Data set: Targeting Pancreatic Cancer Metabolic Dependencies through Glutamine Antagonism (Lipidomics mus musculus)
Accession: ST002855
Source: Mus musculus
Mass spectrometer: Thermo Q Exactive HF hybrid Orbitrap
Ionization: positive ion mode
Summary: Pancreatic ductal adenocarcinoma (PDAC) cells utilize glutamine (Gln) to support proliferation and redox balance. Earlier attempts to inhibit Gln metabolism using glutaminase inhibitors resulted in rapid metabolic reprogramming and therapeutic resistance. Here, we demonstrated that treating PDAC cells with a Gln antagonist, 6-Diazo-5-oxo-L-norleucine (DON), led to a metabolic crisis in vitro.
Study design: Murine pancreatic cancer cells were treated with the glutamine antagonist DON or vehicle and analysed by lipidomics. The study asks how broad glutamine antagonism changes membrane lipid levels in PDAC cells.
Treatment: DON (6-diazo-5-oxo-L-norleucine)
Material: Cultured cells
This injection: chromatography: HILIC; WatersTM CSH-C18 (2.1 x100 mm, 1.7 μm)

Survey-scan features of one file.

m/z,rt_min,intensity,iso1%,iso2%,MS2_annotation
728.520,11.58,1.4e6,43,9,
813.497,11.58,2.3e5,44,14,
832.585,11.60,2.9e5,52,16,
738.647,11.78,5.0e5,44,12,
690.543,11.86,5.5e5,47,9,
678.543,11.86,2.3e5,46,9,
766.574,11.91,5.2e5,51,12,
732.554,11.97,1.4e7,44,11,
754.535,11.97,2.0e6,45,10,
839.513,11.97,3.5e5,41,12,
537.879,12.08,6.4e5,17,-,
716.559,12.08,4.2e5,44,10,
533.884,12.08,3.4e5,-,-,
597.936,12.08,2.2e5,-,-,
792.590,12.15,3.8e5,51,16,
782.569,12.19,1.4e6,52,14,
906.606,12.19,2.9e5,52,16,
722.512,12.28,2.0e5,48,11,
704.559,12.30,3.1e5,39,11,
766.594,12.30,2.3e5,52,13,
758.569,12.34,1.0e7,47,12,PC 34:2; C42H80NO8P [M+H]+
780.550,12.34,1.5e6,47,11,
865.528,12.34,2.6e5,55,17,
808.585,12.51,1.1e6,50,14,
754.536,12.54,4.1e5,44,11,
705.590,12.62,2.8e6,45,10,SM 34:0;O2; C39H81N2O6P [M+H]+
727.572,12.62,8.0e5,40,11,
790.574,12.62,2.4e5,54,-,
558.485,12.65,2.1e5,32,8,
722.554,12.73,4.9e5,39,10,
700.572,12.73,2.9e5,47,12,
704.559,12.82,2.1e5,43,9,
724.528,12.84,2.3e5,46,15,
742.575,12.90,2.5e5,48,13,
716.559,12.95,3.4e5,46,10,
740.523,12.99,2.9e5,46,-,
784.585,13.01,1.7e6,49,14,
806.566,13.01,2.2e5,50,-,
690.543,13.03,8.2e5,45,9,
768.590,13.08,2.0e5,48,-,
906.606,13.10,9.4e5,53,16,
716.522,13.10,7.6e5,44,10,
911.561,13.10,5.8e5,52,18,
629.550,13.10,4.9e5,44,12,
792.590,13.12,1.4e6,51,15,
889.580,13.12,2.9e5,56,14,
933.543,13.12,2.7e5,55,16,
814.572,13.12,2.0e5,52,14,
720.553,13.14,5.6e5,46,10,
732.553,13.14,3.2e5,50,11,
766.538,13.18,8.4e5,46,-,
788.520,13.18,2.4e5,47,12,
742.574,13.20,2.8e5,45,-,
808.585,13.20,2.5e5,56,-,
818.605,13.25,1.3e6,55,14,
716.559,13.27,1.9e6,44,10,PC O-32:2; C40H78NO7P [M+H]+
753.613,13.29,8.2e6,44,12,
775.594,13.29,1.3e6,48,11,
752.607,13.29,4.8e5,-,-,
738.541,13.29,3.0e5,51,-,
860.572,13.29,2.6e5,41,7,
811.666,13.29,2.0e5,49,-,
692.559,13.31,6.4e6,41,9,PC O-30:0; C38H78NO7P [M+H]+
766.574,13.31,1.8e6,48,13,PC O-36:5; C44H80NO7P [M+H]+
748.527,13.31,1.2e6,50,12,
714.541,13.31,8.4e5,38,-,
788.556,13.31,3.3e5,50,12,
770.509,13.31,2.9e5,54,12,
746.569,13.34,2.9e6,45,11,
784.584,13.34,1.7e6,50,14,
768.551,13.34,4.3e5,44,10,
806.566,13.34,2.5e5,55,-,
882.606,13.38,1.5e6,51,14,
605.550,13.38,1.2e6,43,10,
887.561,13.38,9.3e5,51,16,
865.580,13.38,5.9e5,49,12,
909.543,13.38,4.0e5,51,14,
792.589,13.40,8.0e5,53,-,
774.543,13.45,3.7e5,48,15,
810.600,13.47,1.0e6,49,13,
724.568,13.47,2.4e5,-,-,
772.584,13.49,2.4e6,48,11,C43H83NO8P+
740.556,13.49,1.8e6,46,-,C40H80NNaO7P+
716.559,13.49,1.2e6,47,-,
794.566,13.49,3.0e5,47,-,
702.588,13.49,2.3e5,-,-,
718.574,13.52,1.7e7,45,11,PC O-32:1; C40H80NO7P [M+H]+
790.558,13.52,6.2e6,48,12,
812.540,13.52,1.3e6,44,13,
776.627,13.52,1.2e6,45,12,
834.522,13.52,4.3e5,49,15,
826.642,13.54,5.3e5,52,-,
361.222,13.54,3.6e5,-,-,
768.589,13.56,9.6e6,50,13,PC O-36:4; C44H82NO7P [M+H]+
750.542,13.56,2.1e6,45,12,
742.575,13.56,5.1e5,46,-,
772.524,13.56,4.1e5,49,-,
744.590,13.59,5.5e6,47,-,
766.572,13.59,7.7e5,-,-,
794.605,13.62,8.3e6,52,15,PC O-38:5; C46H84NO7P [M+H]+
816.587,13.62,1.3e6,55,12,
776.558,13.62,1.2e6,50,15,
852.658,13.62,3.1e5,65,-,
798.539,13.62,2.7e5,75,25,
820.620,13.66,1.6e6,53,17,PC O-40:6; C48H86NO7P [M+H]+
674.511,13.66,7.5e5,46,-,
842.602,13.66,2.1e5,67,-,
724.527,13.68,4.5e6,44,10,
746.508,13.68,9.3e5,47,-,
768.491,13.68,3.1e5,45,-,
784.584,13.71,8.5e5,49,14,
834.600,13.71,7.8e5,49,-,
750.542,13.73,1.7e6,46,-,
706.574,13.73,4.8e5,40,-,
772.524,13.73,3.8e5,52,-,
746.596,13.75,5.6e5,20,-,
767.575,13.75,3.6e5,-,-,
908.622,13.75,2.6e5,55,15,
700.527,13.75,2.0e5,-,-,
731.606,13.77,9.6e5,47,12,
810.600,13.77,6.9e5,56,-,
704.559,13.77,2.9e5,44,-,
753.587,13.77,2.7e5,47,-,
836.614,13.77,2.3e5,57,17,
734.569,13.79,5.4e6,45,11,
756.551,13.79,8.3e5,39,-,
841.528,13.79,2.2e5,51,-,
676.527,13.82,1.3e6,40,8,
768.589,13.82,5.4e5,45,-,
698.509,13.82,2.9e5,39,-,
756.590,13.82,2.5e5,41,-,
726.543,13.84,4.4e6,46,13,
748.525,13.84,9.1e5,42,-,
443.445,13.84,2.5e5,39,-,
702.543,13.87,8.6e5,41,8,
730.574,13.87,5.2e5,51,-,
774.540,13.87,4.6e5,55,-,
867.544,13.87,4.4e5,60,11,
556.493,13.87,3.6e5,41,-,
760.584,13.89,5.8e7,48,13,
782.566,13.89,6.9e6,47,12,
818.637,13.89,4.4e6,49,15,
752.559,13.89,3.9e6,43,-,
706.574,13.89,1.4e6,50,-,
1520.161,13.89,1.1e6,98,-,
718.574,13.89,9.9e5,50,11,
794.605,13.89,5.8e5,58,-,
1543.146,13.89,4.8e5,-,-,
783.068,13.89,4.5e5,-,-,
798.540,13.89,3.5e5,39,-,
778.574,13.93,7.2e5,38,16,
391.284,13.93,6.8e5,26,4,
371.315,13.93,4.9e5,-,-,
1546.176,13.93,4.4e5,83,-,
1568.157,13.93,2.4e5,89,-,
757.621,13.93,2.1e5,52,-,
783.637,13.93,2.0e5,52,-,
810.600,13.95,3.4e6,53,16,C46H84NO8P [M+H]+
610.184,13.95,2.9e6,50,29,
844.652,13.95,2.6e6,54,14,
832.581,13.95,5.2e5,50,-,
824.555,13.95,3.2e5,44,-,
868.652,13.95,2.6e5,-,-,
786.600,13.98,4.0e7,49,14,
808.581,13.98,5.8e6,50,-,
732.590,13.98,3.1e6,45,10,PC O-33:1; C41H82NO7P [M+H]+
770.605,13.98,2.6e6,47,12,
836.615,13.98,1.2e6,53,15,
794.625,13.98,1.1e6,54,110,
893.559,13.98,4.6e5,48,15,
809.083,13.98,4.2e5,-,-,
792.586,13.98,2.8e5,52,-,
582.509,13.98,2.4e5,-,-,
797.591,13.98,2.0e5,-,-,
754.569,14.00,4.8e5,46,-,
776.580,14.00,3.7e5,36,-,
816.607,14.00,3.5e5,-,-,
750.542,14.00,2.7e5,47,-,
538.519,14.03,2.5e6,36,-,Cer 34:1;O2; C34H67NO3 [M+H]+
560.501,14.03,2.1e6,32,-,
520.508,14.03,2.0e6,38,-,
596.572,14.03,1.7e6,43,-,
820.642,14.03,4.1e5,48,11,
510.488,14.03,3.9e5,-,-,
568.541,14.03,3.3e5,37,-,
700.527,14.03,2.4e5,-,-,
703.546,14.03,2.2e5,-,-,
758.605,14.06,8.3e5,47,-,
748.585,14.06,3.6e5,51,-,
818.604,14.06,3.5e5,57,-,
768.589,14.08,3.4e5,53,-,
550.217,14.10,2.5e5,41,22,
718.538,14.12,2.2e6,43,9,PE 34:1; C39H76NO8P [M+H]+
740.520,14.12,4.9e5,41,-,
733.622,14.12,2.3e5,37,-,
465.427,14.12,2.2e5,-,-,
768.553,14.17,4.1e6,49,13,
744.554,14.17,3.9e6,46,13,
790.535,14.17,8.6e5,48,15,
794.568,14.17,3.0e5,53,-,
